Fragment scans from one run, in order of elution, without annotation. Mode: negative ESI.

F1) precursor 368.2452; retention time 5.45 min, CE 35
25-100%: 156.998 / 199.044 / 224.076 / 268.066 / 296.097 / 324.092
0-25%: 128.978 / 136.885 / 251.918

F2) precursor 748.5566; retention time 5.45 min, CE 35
25-100%: 688.536
0-25%: 94.948 / 133.956 / 139.923 / 168.042 / 216.901 / 472.522 / 530.077 / 545.971 / 551.708 / 687.531 / 718.082

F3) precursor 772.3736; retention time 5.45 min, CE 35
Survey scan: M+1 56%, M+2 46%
25-100%: 100.933 / 158.975 / 462.283 / 594.381 / 726.479
0-25%: 90.058 / 93.104 / 159.118 / 203.221 / 218.955 / 252.753 / 397.364 / 406.651 / 408.333 / 421.257 / 514.180 / 535.803 / 542.331 / 557.901 / 627.854

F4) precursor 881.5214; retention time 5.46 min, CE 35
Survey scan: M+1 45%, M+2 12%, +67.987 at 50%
25-100%: 112.985 / 685.529
0-25%: 104.072 / 134.884 / 169.964 / 173.864 / 209.899 / 217.846 / 218.966 / 220.773 / 264.009 / 275.894 / 289.715 / 304.979 / 312.071 / 373.110 / 373.462 / 395.834 / 512.500 / 656.471

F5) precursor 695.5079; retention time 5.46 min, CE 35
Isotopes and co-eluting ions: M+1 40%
25-100%: 89.011 / 129.947 / 195.062 / 203.015 / 274.188 / 285.755 / 300.164 / 368.660 / 428.695 / 490.055

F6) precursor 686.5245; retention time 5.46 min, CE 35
25-100%: 101.110 / 106.892 / 167.198 / 508.326 / 515.441 / 529.204 / 597.511 / 640.420

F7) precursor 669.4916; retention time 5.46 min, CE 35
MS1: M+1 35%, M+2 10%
25-100%: 89.040 / 153.925 / 171.046 / 171.100 / 253.844 / 363.905 / 608.030 / 642.829

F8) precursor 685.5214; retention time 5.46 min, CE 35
25-100%: 94.040 / 112.985 / 169.029 / 171.905 / 180.105 / 208.990 / 458.790 / 507.317 / 629.894 / 685.530

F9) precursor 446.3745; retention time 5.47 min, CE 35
25-100%: 446.375
0-25%: 67.029 / 86.885 / 87.880 / 98.056 / 112.985 / 130.876 / 131.141 / 163.076 / 234.098 / 299.096 / 327.854 / 342.817 / 415.731 / 436.893

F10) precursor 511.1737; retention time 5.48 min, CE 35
25-100%: 102.956 / 238.930 / 315.061 / 333.072 / 465.168
0-25%: 80.978 / 104.949 / 112.985 / 169.158 / 206.931 / 238.869 / 260.881 / 322.055 / 340.219 / 364.162

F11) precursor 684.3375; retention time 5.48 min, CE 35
25-100%: 112.985 / 287.131 / 310.740 / 351.379 / 505.316 / 506.320 / 638.417
0-25%: 104.984 / 229.767 / 293.973 / 312.042 / 436.124 / 576.457

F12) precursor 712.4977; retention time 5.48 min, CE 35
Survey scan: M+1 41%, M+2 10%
25-100%: 86.114 / 104.911 / 115.873 / 171.167 / 194.121 / 203.821 / 297.753 / 374.017

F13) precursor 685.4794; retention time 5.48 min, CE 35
25-100%: 87.000 / 104.860 / 112.985 / 125.139 / 132.971 / 211.147 / 224.102 / 407.099 / 448.209 / 506.320 / 507.320 / 650.395

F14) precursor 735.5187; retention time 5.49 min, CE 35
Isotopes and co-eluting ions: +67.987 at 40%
25-100%: 685.527
0-25%: 89.069 / 92.985 / 98.993 / 118.028 / 120.133 / 124.842 / 168.042 / 181.072 / 182.235 / 202.039 / 294.281 / 314.732 / 413.346 / 500.789

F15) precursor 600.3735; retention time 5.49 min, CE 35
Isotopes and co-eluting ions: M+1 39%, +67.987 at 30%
25-100%: 144.063 / 216.914 / 244.731 / 258.254 / 452.524 / 464.275 / 480.295 / 554.369

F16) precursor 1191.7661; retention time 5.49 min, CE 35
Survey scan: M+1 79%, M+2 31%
25-100%: 221.153 / 915.597 / 969.604
0-25%: 123.844 / 124.926 / 129.956 / 151.157 / 172.190 / 177.785 / 181.806 / 188.872 / 205.075 / 205.158 / 245.960 / 277.180 / 383.233 / 533.274 / 596.071 / 612.782 / 641.110 / 702.682 / 822.844 / 947.364

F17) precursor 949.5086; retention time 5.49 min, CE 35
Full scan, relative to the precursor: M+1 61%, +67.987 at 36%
25-100%: 99.898 / 104.016 / 112.985 / 133.133 / 149.939 / 174.210 / 176.894 / 206.758 / 222.920 / 243.858 / 247.905 / 358.798 / 418.767 / 628.055

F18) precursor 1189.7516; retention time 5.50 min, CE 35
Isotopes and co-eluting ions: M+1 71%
25-100%: 137.093 / 184.157 / 193.932 / 220.874 / 317.073 / 347.286 / 381.336 / 463.164 / 1189.758

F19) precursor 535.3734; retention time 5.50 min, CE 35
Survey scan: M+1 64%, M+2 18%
25-100%: 87.036 / 89.024 / 131.917 / 167.893 / 466.421 / 519.564 / 533.568

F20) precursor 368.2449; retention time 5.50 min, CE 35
25-100%: 199.044 / 224.076 / 296.097 / 324.092
0-25%: 85.883 / 102.045 / 102.931 / 156.997 / 164.149 / 181.035 / 211.022 / 264.037 / 344.907 / 351.951

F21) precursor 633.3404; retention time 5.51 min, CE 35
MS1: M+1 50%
25-100%: 198.905 / 329.037 / 400.049 / 404.867 / 507.515

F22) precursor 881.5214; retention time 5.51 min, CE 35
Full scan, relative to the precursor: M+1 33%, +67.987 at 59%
25-100%: 110.038 / 112.985 / 171.069 / 444.705 / 625.505 / 779.578 / 813.814

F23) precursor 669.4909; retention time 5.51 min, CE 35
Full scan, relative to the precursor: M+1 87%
25-100%: 127.979 / 284.963 / 334.011 / 438.467 / 620.477

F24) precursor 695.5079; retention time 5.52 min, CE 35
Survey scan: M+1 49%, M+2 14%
25-100%: 87.121 / 99.980 / 218.830 / 281.739 / 293.211 / 297.105 / 657.761

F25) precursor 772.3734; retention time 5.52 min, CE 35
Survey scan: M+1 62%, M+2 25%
25-100%: 158.974 / 462.284 / 594.380 / 726.478
0-25%: 97.036 / 100.933 / 103.856 / 115.920 / 160.066 / 371.884 / 760.148

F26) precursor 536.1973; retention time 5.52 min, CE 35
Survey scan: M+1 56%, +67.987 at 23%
25-100%: 225.999 / 358.095 / 490.193
0-25%: 84.952 / 104.990 / 164.110 / 300.044 / 380.381 / 400.914

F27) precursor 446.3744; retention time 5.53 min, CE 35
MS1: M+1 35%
25-100%: 446.375
0-25%: 68.995 / 74.944 / 79.994 / 104.991 / 112.985 / 163.075 / 232.094 / 318.993

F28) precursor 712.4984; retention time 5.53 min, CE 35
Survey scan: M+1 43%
25-100%: 82.090 / 96.001 / 104.955 / 197.815 / 261.881 / 378.708 / 394.337

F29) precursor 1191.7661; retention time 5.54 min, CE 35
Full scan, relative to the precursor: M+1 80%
25-100%: 211.760 / 241.282 / 281.925 / 283.260 / 360.400 / 387.756 / 542.909 / 721.938 / 866.692 / 915.599 / 1092.702

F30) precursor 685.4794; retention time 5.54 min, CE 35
25-100%: 105.077 / 112.985 / 197.772 / 231.261 / 507.324 / 669.629

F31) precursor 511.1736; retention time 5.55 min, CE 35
25-100%: 102.956 / 238.931 / 315.062 / 333.072 / 465.168
0-25%: 76.884 / 100.053 / 112.985 / 177.837 / 229.128 / 321.013 / 463.186

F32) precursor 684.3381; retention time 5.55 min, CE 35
25-100%: 80.902 / 94.088 / 112.985 / 145.967 / 159.989 / 214.057 / 355.152 / 505.317 / 506.320 / 638.419 / 650.244
0-25%: 104.855 / 252.301 / 298.934 / 305.342 / 325.051 / 397.373

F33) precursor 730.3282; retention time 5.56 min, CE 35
25-100%: 100.934 / 462.288 / 552.339 / 594.385 / 684.434
0-25%: 131.953 / 158.975 / 171.860 / 244.978 / 294.246 / 375.238 / 405.130 / 413.861 / 447.281 / 706.143

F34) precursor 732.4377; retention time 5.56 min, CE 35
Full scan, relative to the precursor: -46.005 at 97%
25-100%: 173.927 / 193.922 / 242.193 / 289.173 / 329.013 / 464.284 / 554.333 / 596.382 / 686.432
0-25%: 95.892 / 104.960 / 111.999

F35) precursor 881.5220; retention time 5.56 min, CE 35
25-100%: 91.122 / 95.908 / 114.105 / 128.156 / 133.126 / 166.796 / 395.885 / 412.183

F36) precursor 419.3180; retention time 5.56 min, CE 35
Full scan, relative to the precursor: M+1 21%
25-100%: 64.050 / 89.024 / 93.939 / 106.000 / 112.967 / 118.981 / 148.956 / 192.956 / 196.211 / 229.124 / 357.282

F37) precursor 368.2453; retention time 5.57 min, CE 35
25-100%: 224.076 / 268.065 / 296.097 / 324.092
0-25%: 66.065 / 75.081 / 85.942 / 114.951 / 156.998 / 165.803 / 191.789 / 238.092 / 252.109 / 264.000 / 287.991 / 288.182 / 319.283

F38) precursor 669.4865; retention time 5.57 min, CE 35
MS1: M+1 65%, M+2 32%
25-100%: 112.985 / 136.073 / 176.026 / 231.105 / 234.834 / 274.251 / 353.108 / 388.874 / 439.007 / 440.257 / 571.351 / 571.575

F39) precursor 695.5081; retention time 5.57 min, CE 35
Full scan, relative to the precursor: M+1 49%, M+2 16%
25-100%: 132.139 / 220.095 / 270.990 / 281.247 / 689.276

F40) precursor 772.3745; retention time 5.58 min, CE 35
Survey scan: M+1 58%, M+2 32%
25-100%: 100.933 / 158.975 / 462.284 / 594.383 / 726.477 / 766.875
0-25%: 91.022 / 104.094 / 115.920 / 118.107 / 132.883 / 145.189 / 190.798 / 231.896 / 729.487

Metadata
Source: Homo sapiens
MS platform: Obitrap ID-X Tribrid
Material: tibial bone
Clinical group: deceased body donor
Decomposition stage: Fresh
Time: 2-10 days (fresh, pre-placement)
Method: HILIC, negative ESI, metabolomics
Title: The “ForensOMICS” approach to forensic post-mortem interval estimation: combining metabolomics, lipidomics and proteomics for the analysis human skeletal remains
